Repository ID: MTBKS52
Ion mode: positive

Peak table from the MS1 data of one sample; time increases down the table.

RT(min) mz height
17.75 512.517 3.9e1
17.75 510.497 3.5e1
17.75 689.665 3.3e1
17.75 217.106 2.4e1
17.75 327.251 1.7e1
17.75 149.937 1.5e1
17.75 358.267 1.4e1
17.76 663.647 5.0e1
17.76 524.520 4.7e1
17.76 686.655 3.7e1
17.76 498.500 2.7e1
17.76 668.709 2.0e1
17.76 399.306 2.0e1
17.77 641.576 5.2e1
17.77 561.509 3.9e1
17.77 698.640 3.8e1
17.77 585.524 3.8e1
17.77 558.495 2.8e1
17.77 484.485 2.2e1
17.77 304.974 1.7e1
17.77 617.564 5.1e1
17.77 553.543 4.9e1
17.77 628.577 4.2e1
17.77 657.603 3.9e1
17.77 597.610 3.3e1
17.77 509.480 2.3e1
17.77 215.134 1.1e1
17.78 129.991 2.4e1
17.78 711.660 2.2e1
17.78 477.421 1.7e1
17.78 752.672 1.3e1
17.79 675.661 3.3e1
17.81 443.806 3.9e1
17.81 756.565 3.0e1
17.82 109.965 3.3e1
17.82 224.997 2.8e1
17.83 244.889 4.2e1
17.83 108.965 3.1e1
17.83 358.818 4.6e1
17.83 124.961 3.5e1
17.84 158.004 3.9e1
17.84 459.727 1.6e1
17.86 214.897 2.0e1
17.86 325.822 1.9e1
17.86 139.473 1.7e1
17.87 425.761 4.6e1
17.87 342.812 2.6e1
17.88 458.735 2.3e1
17.88 163.995 2.1e1
17.88 174.961 5.1e1
17.88 133.931 4.0e1
17.89 115.966 2.9e1
17.90 142.966 4.1e1
17.90 129.957 2.0e1
17.91 174.956 2.3e1
17.91 508.718 1.2e1
17.92 140.960 3.5e1
17.92 153.978 3.3e1
17.92 420.796 3.2e1
17.92 404.811 1.5e1
17.93 110.521 3.4e1
17.94 262.867 3.4e1
17.94 130.012 2.3e1
17.94 109.022 2.0e1
17.94 176.975 1.8e1
17.94 127.965 1.5e1
17.94 463.718 9.1e0
17.94 105.961 9.1e0
17.94 187.966 1.8e1
17.94 151.956 1.6e1
17.94 597.662 1.3e1
17.95 256.899 2.5e1
17.95 183.989 2.3e1
17.95 125.966 1.2e1
17.95 273.910 1.1e1
17.95 167.986 9.1e0
17.96 263.870 3.3e1
17.96 125.474 1.6e1
17.96 406.803 1.4e1
17.97 512.822 3.3e1
17.97 525.705 1.5e1
17.97 111.522 1.5e1
17.97 143.042 1.1e1
17.98 127.968 1.5e1
17.98 153.957 1.2e1
17.98 148.471 1.2e1
17.99 494.810 3.0e1
17.99 160.967 1.5e1
17.99 136.460 1.2e1
17.99 642.643 1.9e1
17.99 247.871 1.5e1
17.99 236.947 1.1e1
18.00 127.458 2.3e1
18.00 238.372 1.7e1
18.01 304.894 4.1e1
18.01 138.995 2.3e1
18.01 213.893 1.8e1
18.01 163.999 1.4e1
18.01 134.475 1.0e1
18.02 512.829 3.4e1
18.02 300.900 2.1e1
18.02 102.015 1.9e1
18.02 187.964 1.6e1
18.02 136.466 1.4e1
18.02 206.434 1.2e1
18.02 289.904 9.1e0
18.03 480.727 3.4e1
18.03 158.007 2.8e1
18.03 131.972 2.6e1
18.05 117.938 2.9e1
18.05 144.983 2.7e1
18.05 285.896 2.1e1
18.05 140.995 9.9e0
18.05 299.906 3.1e1
18.05 248.865 1.7e1
18.07 259.890 4.7e1
18.07 263.870 3.4e1
18.07 257.895 1.1e1
18.08 597.639 1.8e1
18.08 270.892 1.5e1
18.09 146.984 1.0e1
18.10 145.935 3.9e1
18.10 158.002 1.5e1
18.10 361.798 1.6e1
18.10 200.992 1.1e1
18.10 153.003 1.1e1
18.11 217.869 1.2e1
18.12 156.972 2.7e1
18.12 218.877 1.1e1
18.12 199.987 1.0e1
18.13 244.871 3.4e1
18.13 276.897 2.6e1
18.13 509.717 2.6e1
18.14 241.892 2.5e1
18.14 131.936 1.2e1
18.14 451.792 1.2e1
18.14 127.456 9.1e0
18.15 264.881 1.3e1
18.16 262.859 2.1e1
18.16 102.019 1.1e1
18.16 247.948 1.0e1
18.16 169.980 1.5e1
18.16 410.780 9.1e0
18.17 115.970 4.8e1
18.17 275.885 2.1e1
18.17 230.895 9.9e0
18.18 263.872 4.2e1
18.18 480.718 2.3e1
18.19 183.993 1.4e1
18.20 241.888 3.0e1
18.20 230.890 1.3e1
18.21 158.001 1.7e1
18.21 140.999 1.8e1
18.22 159.974 5.1e1
18.22 256.895 2.4e1
18.22 304.895 2.1e1
18.22 248.862 1.3e1
18.23 305.900 1.8e1
18.24 140.960 2.1e1
18.25 291.865 1.4e1
18.26 143.964 4.5e1
18.26 126.966 1.2e1
18.28 158.007 1.2e1
18.29 154.987 4.6e1
18.31 259.885 2.6e1
18.31 260.885 9.1e0
18.32 156.970 2.2e1
18.32 200.984 9.1e0
18.32 288.887 1.0e1
18.33 408.789 3.7e1
18.34 100.934 1.2e1
18.35 303.883 1.6e1
18.36 169.983 1.1e1
18.36 155.977 1.0e1
18.37 139.968 4.8e1
18.37 182.984 4.5e1
18.37 140.958 1.6e1
18.37 193.923 1.4e1
18.38 244.875 1.7e1
18.40 208.944 9.1e0
18.42 259.891 2.1e1
18.43 118.947 4.2e1
18.43 235.874 1.9e1
18.43 158.002 1.3e1
18.43 139.029 9.1e0
18.44 115.969 1.7e1
18.44 126.960 1.7e1
18.44 100.933 1.6e1
18.44 193.927 1.2e1
18.46 117.937 3.1e1
18.46 146.945 1.7e1
18.48 143.965 3.7e1
18.48 275.895 1.5e1
18.51 258.892 4.8e1
18.51 154.969 1.3e1
18.53 158.004 1.3e1
18.55 235.877 1.2e1
18.58 287.892 1.6e1
18.58 163.941 1.4e1
18.61 193.925 1.5e1
18.61 112.956 1.0e1
18.62 128.956 4.9e1
18.62 111.975 1.3e1
18.63 135.948 2.6e1
18.63 100.937 2.1e1
18.63 107.954 1.7e1
18.64 139.965 3.5e1
18.65 143.964 4.1e1
18.66 186.959 3.6e1
18.66 235.877 1.2e1
18.67 156.973 1.1e1
18.68 135.951 3.0e1
18.68 126.967 1.0e1
18.70 146.942 2.8e1
18.72 186.962 3.7e1
18.72 100.934 2.2e1
18.72 137.968 9.1e0
18.73 287.897 1.2e1
18.76 139.970 3.3e1
18.76 115.976 1.2e1
18.78 111.029 9.1e0
18.79 159.972 1.9e1
18.79 154.969 1.4e1
18.79 158.008 9.1e0
18.80 143.964 4.2e1
18.80 186.960 4.1e1
18.81 135.948 3.4e1
18.81 145.957 1.9e1
18.81 408.795 1.1e1
18.84 258.893 2.5e1
18.84 107.951 2.3e1
18.84 246.868 2.0e1
18.87 142.963 2.9e1
18.90 107.953 2.5e1
18.92 145.934 4.9e1
18.94 453.794 1.1e1
18.96 139.965 2.4e1
18.96 100.936 2.3e1
18.97 114.968 1.5e1
18.98 195.915 1.0e1
19.02 408.789 1.4e1
19.02 263.873 1.2e1
19.03 186.958 2.4e1
19.03 246.870 1.2e1
19.03 106.992 9.1e0
19.03 154.968 9.1e0
19.04 143.964 3.1e1
19.08 145.935 5.0e1
19.09 128.956 3.7e1
19.09 258.889 1.8e1
19.09 112.958 9.6e0
19.10 117.937 4.6e1
19.14 115.973 1.0e1
19.14 246.865 1.0e1
19.14 408.790 1.5e1
19.15 163.946 2.5e1
19.17 142.966 1.8e1
19.17 139.029 9.1e0
19.18 145.931 4.2e1
19.18 100.934 1.6e1
19.22 143.965 2.4e1
19.22 453.784 1.2e1
19.23 263.866 1.6e1
19.23 115.942 9.7e0
19.25 106.991 9.1e0
19.27 258.891 2.5e1
19.27 139.968 2.1e1
19.27 159.974 1.2e1
19.30 143.965 2.9e1
19.30 107.954 1.7e1
19.31 146.941 2.4e1
19.33 145.931 4.0e1
19.34 145.934 5.0e1
19.35 149.956 9.1e0
19.38 100.936 1.4e1
19.40 246.866 1.1e1
19.42 140.959 1.4e1
19.43 186.963 2.4e1
